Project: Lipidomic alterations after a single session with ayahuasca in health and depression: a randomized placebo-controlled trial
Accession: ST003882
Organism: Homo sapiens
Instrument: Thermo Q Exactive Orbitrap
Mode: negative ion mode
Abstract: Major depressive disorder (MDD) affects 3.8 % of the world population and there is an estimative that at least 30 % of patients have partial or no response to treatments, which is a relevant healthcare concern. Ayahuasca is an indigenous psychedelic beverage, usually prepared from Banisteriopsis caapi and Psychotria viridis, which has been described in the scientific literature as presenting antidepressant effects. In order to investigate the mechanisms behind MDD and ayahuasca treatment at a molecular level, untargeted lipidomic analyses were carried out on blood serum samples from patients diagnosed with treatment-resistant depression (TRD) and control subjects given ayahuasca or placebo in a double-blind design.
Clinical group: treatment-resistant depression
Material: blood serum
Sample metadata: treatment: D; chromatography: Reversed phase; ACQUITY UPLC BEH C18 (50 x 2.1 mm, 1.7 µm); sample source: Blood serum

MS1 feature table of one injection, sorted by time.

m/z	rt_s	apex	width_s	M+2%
748.920	805	5.1e5	4	-
427.002	805	4.7e5	10	-
381.009	806	1.2e7	22	-
621.001	806	2.5e6	17	-
442.980	806	2.2e6	10	-
344.999	806	1.3e6	11	-
656.955	806	6.9e5	10	-
672.934	806	5.3e5	11	-
754.937	806	5.2e5	11	-
610.995	806	4.5e5	9	-
202.987	807	1.1e7	23	-
476.984	807	2.0e6	13	-
365.031	807	1.6e6	22	-
432.951	807	1.1e6	17	-
254.949	807	1.1e6	13	-
377.966	807	9.9e5	14	-
574.951	807	8.6e5	8	25
269.013	807	7.6e5	12	-
314.980	807	4.6e5	19	-
538.998	807	7.0e6	15	-
283.029	807	6.2e6	22	-
600.969	807	7.8e5	9	-
334.970	807	7.0e5	12	-
428.915	807	6.0e5	9	-
605.024	807	5.2e5	11	-
299.006	808	3.3e7	28	-
203.023	808	5.6e6	24	-
599.007	808	1.9e6	11	14
350.948	808	1.7e6	15	-
523.021	808	1.6e6	13	-
203.983	808	5.8e5	24	-
456.995	809	1.6e7	14	-
302.999	809	9.6e5	17	-
518.966	809	4.9e5	10	-
552.970	809	4.5e5	12	-
217.003	810	2.4e8	27	1
374.992	810	4.0e7	18	2
359.015	810	1.4e7	14	14
614.984	810	5.4e6	14	4
220.996	810	5.3e6	25	-
441.018	810	3.7e6	14	13
517.003	810	3.3e6	15	17
696.988	810	2.5e6	13	-
378.985	810	1.8e6	17	-
460.989	810	8.4e5	12	-
501.026	810	7.8e5	9	-
379.003	810	7.6e5	10	-
681.010	810	7.2e5	9	-
674.993	810	5.8e5	14	31
682.972	810	5.3e5	10	-
201.025	810	4.1e7	26	2
532.981	810	6.4e6	15	-
772.974	810	1.2e6	15	-
778.991	810	7.3e5	15	-
756.996	810	6.1e5	9	-
344.039	810	5.2e5	7	-
224.993	810	5.2e5	25	-
174.992	810	5.1e5	23	-
690.971	811	1.2e6	13	-
854.976	811	5.8e5	15	-
686.568	812	4.9e5	11	-
228.045	812	4.7e5	28	-
219.007	812	2.9e6	26	-
343.037	812	1.2e6	17	-
533.985	812	8.8e5	15	-
217.090	812	5.1e5	10	-
775.613	814	6.4e5	3	-
217.087	815	6.5e5	11	-
216.920	818	5.0e5	11	-
264.946	818	5.2e5	14	-
132.868	820	9.3e5	14	-
775.612	822	5.6e5	4	-
123.902	823	7.0e5	17	-
134.865	823	5.9e5	14	-
254.949	826	9.7e5	6	-
194.928	826	8.9e5	6	-
276.931	826	8.6e5	6	-
200.945	826	4.6e5	7	-
146.966	829	1.6e7	14	-
